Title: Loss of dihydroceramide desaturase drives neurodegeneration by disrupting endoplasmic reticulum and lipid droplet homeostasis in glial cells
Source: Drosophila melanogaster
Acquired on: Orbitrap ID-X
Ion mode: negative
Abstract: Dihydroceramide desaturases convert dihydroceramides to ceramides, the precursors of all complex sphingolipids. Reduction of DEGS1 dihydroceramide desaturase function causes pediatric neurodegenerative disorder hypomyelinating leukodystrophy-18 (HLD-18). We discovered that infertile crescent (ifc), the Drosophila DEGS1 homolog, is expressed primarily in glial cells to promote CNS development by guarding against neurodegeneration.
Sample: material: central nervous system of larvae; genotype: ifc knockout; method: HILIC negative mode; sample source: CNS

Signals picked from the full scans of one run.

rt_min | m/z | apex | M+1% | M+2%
0.18 | 105.046 | 5.2e3 | - | -
0.18 | 141.030 | 5.1e3 | - | -
0.18 | 155.046 | 5.1e3 | - | -
0.18 | 139.051 | 4.7e3 | - | -
0.18 | 144.057 | 4.7e3 | - | -
0.18 | 77.014 | 4.6e3 | - | -
0.18 | 99.045 | 4.6e3 | - | -
0.18 | 339.200 | 4.5e3 | - | -
0.18 | 154.087 | 4.4e3 | - | -
0.18 | 137.035 | 4.4e3 | - | -
0.18 | 115.040 | 4.4e3 | - | -
0.18 | 85.004 | 4.4e3 | - | -
0.18 | 129.019 | 4.4e3 | - | -
0.18 | 118.030 | 4.4e3 | - | -
0.18 | 93.000 | 4.2e3 | - | -
0.18 | 102.020 | 4.2e3 | - | -
0.18 | 171.031 | 4.2e3 | - | -
0.18 | 130.051 | 4.2e3 | - | -
0.18 | 132.057 | 4.1e3 | - | -
0.18 | 114.056 | 4.1e3 | - | -
0.18 | 157.087 | 3.8e3 | - | -
0.18 | 145.050 | 3.8e3 | - | -
0.18 | 146.046 | 3.8e3 | - | -
0.18 | 144.975 | 3.7e3 | - | -
0.18 | 170.082 | 3.6e3 | - | -
0.18 | 123.902 | 3.5e3 | - | -
0.18 | 84.020 | 3.4e3 | - | -
0.18 | 201.113 | 3.3e3 | - | -
0.18 | 110.940 | 3.2e3 | - | -
0.18 | 155.001 | 3.1e3 | - | -
0.18 | 146.025 | 3.1e3 | - | -
0.18 | 116.024 | 3.0e3 | - | -
0.18 | 120.020 | 2.9e3 | - | -
0.18 | 68.996 | 2.8e3 | - | -
0.18 | 123.020 | 2.7e3 | - | -
0.18 | 273.077 | 2.7e3 | - | -
0.18 | 163.076 | 2.6e3 | - | -
0.18 | 87.008 | 2.6e3 | - | -
0.18 | 145.040 | 2.6e3 | - | -
0.18 | 156.066 | 2.6e3 | - | -
0.18 | 151.051 | 2.5e3 | - | -
0.18 | 169.087 | 2.5e3 | - | -
0.18 | 140.035 | 2.4e3 | - | -
0.18 | 155.071 | 2.4e3 | - | -
0.18 | 217.022 | 2.4e3 | - | -
0.18 | 93.018 | 2.4e3 | - | -
0.18 | 184.052 | 2.4e3 | - | -
0.18 | 140.986 | 2.3e3 | - | -
0.18 | 256.232 | 2.2e3 | - | -
0.18 | 133.066 | 2.2e3 | - | -
0.18 | 105.045 | 2.2e3 | - | -
0.18 | 129.030 | 2.2e3 | - | -
0.18 | 124.052 | 2.2e3 | - | -
0.18 | 113.024 | 2.2e3 | - | -
0.18 | 158.082 | 2.2e3 | - | -
0.18 | 138.019 | 2.1e3 | - | -
0.18 | 108.045 | 2.1e3 | - | -
0.18 | 88.003 | 2.1e3 | - | -
0.21 | 93.009 | 2.6e4 | - | -
0.21 | 114.935 | 1.1e4 | - | -
0.21 | 139.938 | 4.5e3 | - | -
0.21 | 95.979 | 4.4e3 | - | -
0.21 | 98.956 | 3.2e3 | - | -
0.21 | 339.928 | 2.1e3 | - | -
0.24 | 96.977 | 2.0e4 | - | -
0.24 | 141.021 | 1.2e4 | - | -
0.24 | 116.072 | 4.3e3 | - | -
0.24 | 100.926 | 3.5e3 | - | -
0.24 | 158.036 | 2.8e3 | - | -
0.24 | 182.988 | 2.7e3 | - | -
0.24 | 150.056 | 2.6e3 | - | -
0.24 | 131.046 | 2.5e3 | - | -
0.24 | 113.061 | 2.3e3 | - | -
0.27 | 133.041 | 5.8e3 | - | -
0.27 | 120.057 | 5.7e3 | - | -
0.27 | 235.954 | 5.4e3 | - | -
0.27 | 132.020 | 5.0e3 | - | -
0.27 | 129.056 | 4.7e3 | - | -
0.27 | 196.895 | 4.6e3 | - | -
0.27 | 142.051 | 4.1e3 | - | -
0.27 | 111.056 | 3.4e3 | - | -
0.27 | 316.891 | 3.1e3 | - | -
0.27 | 117.056 | 2.9e3 | - | -
0.27 | 143.071 | 2.5e3 | - | -
0.27 | 91.040 | 2.3e3 | - | -
0.30 | 83.024 | 1.6e4 | - | -
0.30 | 99.925 | 7.5e3 | - | -
0.30 | 198.954 | 5.9e3 | - | -
0.30 | 117.019 | 5.7e3 | - | -
0.30 | 125.036 | 5.5e3 | - | -
0.30 | 171.139 | 4.9e3 | - | -
0.30 | 171.103 | 4.6e3 | - | -
0.30 | 308.058 | 4.4e3 | - | -
0.30 | 187.098 | 3.5e3 | - | -
0.30 | 115.921 | 2.2e3 | - | -
0.33 | 96.959 | 1.4e4 | - | -
0.33 | 112.984 | 1.1e4 | - | -
0.33 | 172.958 | 6.9e3 | - | -
0.33 | 154.947 | 6.5e3 | - | -
0.33 | 128.034 | 4.9e3 | - | -
0.33 | 114.056 | 3.9e3 | - | -
0.33 | 132.057 | 3.5e3 | - | -
0.33 | 156.041 | 3.5e3 | - | -
0.33 | 98.024 | 3.2e3 | - | -
0.33 | 162.982 | 3.2e3 | - | -
0.33 | 124.040 | 2.5e3 | - | -
0.33 | 113.034 | 2.5e3 | - | -
0.33 | 81.046 | 2.5e3 | - | -
0.33 | 147.056 | 2.4e3 | - | -
0.33 | 110.036 | 2.2e3 | - | -
0.33 | 78.958 | 2.2e3 | - | -
0.33 | 161.045 | 2.2e3 | - | -
0.33 | 183.068 | 2.0e3 | - | -
0.36 | 144.057 | 4.4e3 | - | -
0.36 | 306.077 | 3.8e3 | - | -
0.36 | 162.031 | 2.9e3 | - | -
0.36 | 160.025 | 2.9e3 | - | -
0.36 | 215.093 | 2.5e3 | - | -
0.36 | 94.978 | 2.5e3 | - | -
0.36 | 132.030 | 2.4e3 | - | -
0.36 | 335.902 | 2.2e3 | - | -
0.36 | 174.041 | 2.0e3 | - | -
0.39 | 272.884 | 1.7e4 | - | -
0.39 | 143.108 | 6.1e3 | - | -
0.39 | 111.937 | 5.3e3 | - | -
0.39 | 139.051 | 4.6e3 | - | -
0.39 | 174.947 | 4.5e3 | - | -
0.39 | 94.030 | 2.6e3 | - | -
0.39 | 116.034 | 2.5e3 | - | -
0.39 | 94.005 | 2.3e3 | - | -
0.42 | 109.942 | 1.8e4 | - | -
0.42 | 137.939 | 8.6e3 | - | -
0.42 | 119.035 | 2.9e3 | - | -
0.42 | 86.025 | 2.1e3 | - | -
0.45 | 99.019 | 6.4e3 | - | -
0.45 | 122.025 | 2.7e3 | - | -
0.45 | 81.046 | 2.3e3 | - | -
0.49 | 96.969 | 1.5e4 | - | -
0.49 | 195.906 | 1.4e4 | - | -
0.49 | 258.921 | 6.7e3 | - | -
0.49 | 139.938 | 5.6e3 | - | -
0.49 | 102.056 | 5.0e3 | - | -
0.49 | 140.012 | 4.9e3 | - | -
0.49 | 171.103 | 4.3e3 | - | -
0.49 | 117.019 | 4.3e3 | - | -
0.49 | 187.097 | 3.6e3 | - | -
0.49 | 101.024 | 3.4e3 | - | -
0.49 | 142.051 | 3.0e3 | - | -
0.49 | 80.975 | 2.2e3 | - | -
0.52 | 135.943 | 2.6e4 | - | -
0.52 | 96.959 | 1.4e4 | - | -
0.52 | 216.854 | 7.1e3 | - | -
0.52 | 111.937 | 6.6e3 | - | -
0.52 | 172.958 | 5.7e3 | - | -
0.52 | 122.036 | 3.6e3 | - | -
0.52 | 102.020 | 3.5e3 | - | -
0.52 | 148.052 | 3.4e3 | - | -
0.52 | 104.025 | 3.1e3 | - | -
0.52 | 143.071 | 2.8e3 | - | -
0.52 | 77.014 | 2.7e3 | - | -
0.52 | 156.041 | 2.7e3 | - | -
0.52 | 156.057 | 2.2e3 | - | -
0.52 | 110.940 | 2.2e3 | - | -
0.52 | 153.030 | 2.1e3 | - | -
0.52 | 127.051 | 2.1e3 | - | -
0.52 | 338.888 | 2.1e3 | - | -
0.55 | 170.997 | 5.6e3 | - | -
0.55 | 133.041 | 5.6e3 | - | -
0.55 | 196.895 | 4.8e3 | - | -
0.55 | 141.030 | 4.5e3 | - | -
0.55 | 192.911 | 4.4e3 | - | -
0.55 | 100.926 | 3.7e3 | - | -
0.55 | 110.036 | 2.1e3 | - | -
0.58 | 137.939 | 9.3e3 | 18 | -
0.58 | 129.056 | 4.7e3 | - | -
0.58 | 174.947 | 3.4e3 | - | -
0.61 | 154.947 | 7.5e3 | - | -
0.61 | 104.025 | 3.4e3 | - | -
0.61 | 80.964 | 2.4e3 | - | -
0.61 | 196.904 | 2.0e3 | - | -
0.64 | 117.927 | 4.6e3 | - | -
0.64 | 171.103 | 4.3e3 | - | -
0.64 | 142.041 | 3.8e3 | - | -
0.64 | 273.884 | 3.6e3 | - | -
0.64 | 119.035 | 2.4e3 | - | -
0.64 | 129.092 | 2.3e3 | - | -
0.64 | 98.956 | 2.3e3 | - | -
0.67 | 108.020 | 4.2e3 | - | -
0.67 | 100.986 | 3.5e3 | - | -
0.67 | 86.025 | 2.4e3 | - | -
0.70 | 114.934 | 1.4e4 | - | -
0.70 | 136.051 | 5.9e3 | - | -
0.70 | 132.020 | 5.0e3 | - | -
0.70 | 130.051 | 2.9e3 | - | -
0.70 | 146.036 | 2.0e3 | - | -
0.73 | 116.025 | 1.6e4 | - | -
0.73 | 155.046 | 3.1e3 | - | -
0.76 | 698.972 | 2.3e4 | - | -
0.76 | 141.020 | 1.1e4 | - | -
0.79 | 745.505 | 2.5e4 | - | -
0.79 | 719.488 | 2.3e4 | - | -
0.79 | 107.025 | 2.1e4 | - | -
0.79 | 114.020 | 1.6e4 | - | -
0.79 | 120.056 | 1.3e4 | - | -
0.79 | 143.035 | 1.1e4 | - | -
0.79 | 109.041 | 8.2e3 | - | -
0.82 | 249.150 | 2.5e4 | - | -
0.82 | 119.025 | 2.5e4 | - | -
0.82 | 113.036 | 2.4e4 | - | -
0.82 | 378.745 | 2.3e4 | - | -
0.82 | 130.041 | 2.3e4 | - | -
0.82 | 134.894 | 2.3e4 | - | -
0.82 | 87.045 | 2.1e4 | - | -
0.82 | 74.025 | 2.0e4 | - | -
0.82 | 169.098 | 2.0e4 | - | -
0.82 | 125.035 | 1.9e4 | - | -
0.82 | 255.124 | 1.9e4 | - | -
0.82 | 87.505 | 1.8e4 | - | -
0.82 | 313.238 | 1.7e4 | - | -
0.82 | 136.891 | 1.6e4 | - | -
0.82 | 82.030 | 1.6e4 | - | -
0.82 | 111.020 | 1.5e4 | - | -
0.82 | 80.965 | 1.5e4 | - | -
0.82 | 257.176 | 1.5e4 | - | -
0.82 | 201.149 | 1.4e4 | - | -
0.82 | 112.052 | 1.4e4 | - | -
0.82 | 148.040 | 1.2e4 | - | -
0.82 | 116.072 | 1.1e4 | - | -
0.82 | 139.007 | 9.0e3 | - | -
0.84 | 132.929 | 2.1e4 | - | -
0.84 | 88.004 | 2.1e4 | - | -
0.84 | 73.029 | 2.1e4 | - | -
0.84 | 257.139 | 2.0e4 | - | -
0.84 | 76.969 | 2.0e4 | - | -
0.84 | 126.903 | 2.0e4 | - | -
0.84 | 159.066 | 1.8e4 | - | -
0.84 | 134.047 | 1.8e4 | - | -
0.84 | 273.134 | 1.5e4 | - | -
0.84 | 155.070 | 1.4e4 | - | -
0.84 | 182.009 | 1.4e4 | - | -
0.84 | 106.041 | 1.2e4 | - | -
0.84 | 101.061 | 1.2e4 | - | -
0.84 | 167.058 | 1.1e4 | - | -
0.84 | 109.041 | 1.1e4 | - | -
0.84 | 132.020 | 9.9e3 | - | -
0.87 | 681.362 | 2.7e4 | - | -
0.87 | 88.040 | 2.7e4 | - | -
0.87 | 178.051 | 2.6e4 | - | -
0.87 | 270.208 | 2.4e4 | - | -
0.87 | 98.025 | 2.4e4 | - | -
0.87 | 130.087 | 2.2e4 | - | -
0.87 | 165.019 | 1.9e4 | - | -
0.87 | 243.124 | 1.5e4 | - | -
0.87 | 217.108 | 1.5e4 | - | -
0.87 | 229.181 | 1.4e4 | - | -
0.87 | 95.025 | 1.4e4 | - | -
0.87 | 132.056 | 1.3e4 | - | -
0.87 | 121.039 | 1.1e4 | - | -
0.87 | 102.056 | 1.1e4 | - | -
0.87 | 88.988 | 1.0e4 | - | -
0.87 | 123.902 | 9.5e3 | - | -
0.87 | 85.029 | 9.5e3 | - | -
0.87 | 129.019 | 9.4e3 | - | -
0.87 | 130.930 | 8.9e3 | - | -
0.90 | 522.284 | 2.7e4 | - | -
0.90 | 199.097 | 2.4e4 | - | -
0.90 | 129.055 | 2.2e4 | - | -
0.90 | 116.934 | 2.2e4 | - | -
0.90 | 141.020 | 1.7e4 | - | -
0.90 | 147.030 | 1.2e4 | - | -
0.93 | 171.012 | 1.7e4 | - | -
0.93 | 96.009 | 1.3e4 | - | -
0.96 | 207.139 | 2.6e4 | - | -
0.96 | 175.097 | 1.7e4 | - | -
0.96 | 155.071 | 1.6e4 | - | -
0.98 | 169.087 | 2.5e4 | - | -
0.98 | 96.977 | 1.8e4 | - | -
0.98 | 161.082 | 1.6e4 | - | -
1.01 | 225.025 | 2.7e4 | - | -
1.01 | 150.009 | 2.6e4 | - | -
1.01 | 113.035 | 2.6e4 | - | -
1.01 | 159.066 | 2.6e4 | - | -
1.01 | 74.025 | 2.5e4 | - | -
1.01 | 116.035 | 2.5e4 | - | -
1.01 | 68.013 | 2.5e4 | - | -
1.01 | 172.063 | 2.5e4 | - | -
1.01 | 138.031 | 2.4e4 | - | -
1.01 | 215.092 | 2.4e4 | - | -
1.01 | 93.001 | 2.3e4 | - | -
1.01 | 189.077 | 1.9e4 | - | -
1.01 | 141.021 | 1.9e4 | - | -
1.01 | 88.004 | 1.8e4 | - | -
1.01 | 161.045 | 1.7e4 | - | -
1.01 | 75.009 | 1.6e4 | - | -
1.01 | 132.929 | 1.6e4 | - | -
1.01 | 118.051 | 1.6e4 | - | -
1.01 | 102.056 | 1.6e4 | - | -
1.01 | 112.052 | 1.6e4 | - | -
1.01 | 69.009 | 1.3e4 | - | -
1.07 | 211.134 | 2.5e4 | - | -
1.07 | 85.029 | 2.5e4 | - | -
1.07 | 169.098 | 2.2e4 | - | -
1.07 | 91.040 | 1.9e4 | - | -
1.07 | 106.041 | 1.8e4 | - | -
1.07 | 74.991 | 1.8e4 | - | -
1.07 | 87.009 | 1.8e4 | - | -
1.07 | 95.025 | 1.7e4 | - | -
1.07 | 111.020 | 1.7e4 | - | -
1.07 | 140.012 | 1.6e4 | - | -
1.09 | 166.040 | 2.6e4 | - | -
1.12 | 74.025 | 2.0e4 | - | -
1.12 | 107.025 | 1.9e4 | - | -
1.12 | 297.107 | 1.6e4 | - | -
1.12 | 106.041 | 1.3e4 | - | -
1.12 | 134.047 | 1.2e4 | - | -
1.12 | 138.020 | 9.1e3 | - | -
1.12 | 241.108 | 4.8e3 | - | -
1.15 | 92.025 | 1.9e4 | - | -
1.15 | 113.036 | 1.8e4 | - | -
1.15 | 120.056 | 9.2e3 | - | -
1.15 | 82.030 | 9.1e3 | - | -
1.15 | 109.040 | 7.6e3 | - | -
1.15 | 123.902 | 7.4e3 | - | -
1.15 | 125.035 | 6.3e3 | - | -
1.15 | 130.051 | 6.1e3 | - | -
1.15 | 122.024 | 5.3e3 | - | -
1.18 | 98.025 | 2.3e4 | - | -
1.18 | 116.934 | 2.1e4 | - | -
1.18 | 137.035 | 1.6e4 | - | -
1.18 | 130.041 | 7.3e3 | - | -
1.18 | 295.808 | 4.7e3 | - | -
1.18 | 162.982 | 4.6e3 | - | -
1.21 | 114.019 | 1.0e4 | - | -
1.21 | 136.051 | 7.2e3 | - | -
1.21 | 150.989 | 7.2e3 | - | -
1.21 | 102.056 | 7.1e3 | - | -
1.21 | 100.040 | 6.8e3 | - | -
1.21 | 101.024 | 5.9e3 | - | -
1.21 | 113.024 | 4.4e3 | - | -
1.21 | 156.041 | 4.2e3 | - | -
1.21 | 94.029 | 2.3e3 | - | -
1.21 | 129.030 | 2.0e3 | - | -
1.23 | 237.062 | 2.0e4 | - | -
1.23 | 196.064 | 1.8e4 | - | -
1.23 | 93.001 | 1.8e4 | - | -
1.23 | 139.006 | 1.5e4 | - | -
1.23 | 215.056 | 1.2e4 | - | -
1.23 | 193.108 | 1.1e4 | - | -
1.23 | 159.066 | 1.0e4 | - | -
1.23 | 155.046 | 9.5e3 | - | -
1.23 | 119.035 | 8.9e3 | - | -
1.23 | 92.022 | 7.9e3 | - | -
1.23 | 168.050 | 7.6e3 | - | -
1.23 | 159.031 | 7.6e3 | - | -
1.23 | 71.014 | 7.6e3 | - | -
1.23 | 229.071 | 7.5e3 | - | -
1.23 | 253.086 | 7.3e3 | - | -
1.23 | 111.056 | 6.8e3 | - | -
1.23 | 173.045 | 6.6e3 | - | -
1.23 | 110.036 | 5.8e3 | - | -
1.23 | 248.080 | 5.3e3 | - | -
1.23 | 102.020 | 4.8e3 | - | -
1.23 | 168.999 | 4.6e3 | - | -
1.23 | 154.947 | 4.3e3 | - | -
1.23 | 173.056 | 3.4e3 | - | -
1.23 | 133.050 | 3.0e3 | - | -
1.23 | 87.003 | 2.7e3 | - | -
1.23 | 84.020 | 2.4e3 | - | -
1.23 | 217.072 | 2.1e3 | - | -
1.26 | 129.019 | 2.6e4 | - | -
1.26 | 306.077 | 1.5e4 | - | -
1.26 | 88.988 | 1.1e4 | - | -
1.26 | 160.025 | 8.4e3 | - | -
1.26 | 205.072 | 7.9e3 | - | -
1.26 | 154.025 | 7.0e3 | - | -
1.26 | 170.997 | 6.5e3 | - | -
1.26 | 115.002 | 6.2e3 | - | -
1.26 | 100.985 | 5.2e3 | - | -
1.26 | 161.045 | 5.1e3 | - | -
1.26 | 174.041 | 3.6e3 | - | -
1.26 | 162.893 | 3.0e3 | - | -
1.26 | 82.041 | 3.0e3 | - | -
1.26 | 80.975 | 2.7e3 | - | -
1.26 | 160.892 | 2.3e3 | - | -
1.29 | 174.947 | 4.7e3 | - | -
1.29 | 73.029 | 2.0e3 | - | -
1.32 | 194.937 | 3.7e3 | - | -
1.32 | 164.036 | 2.0e3 | - | -
1.35 | 259.023 | 2.3e4 | 6 | -
1.35 | 131.061 | 1.1e4 | - | -
1.35 | 194.902 | 9.4e3 | - | -
1.35 | 289.033 | 4.7e3 | - | -
1.35 | 118.942 | 3.8e3 | - | -
1.35 | 96.985 | 2.5e3 | - | -
1.38 | 194.927 | 1.9e4 | - | -
1.38 | 98.956 | 1.9e4 | - | -
1.38 | 174.937 | 8.7e3 | - | -
1.38 | 270.926 | 7.4e3 | - | -
1.38 | 308.048 | 6.2e3 | - | -
1.38 | 100.986 | 4.0e3 | - | -
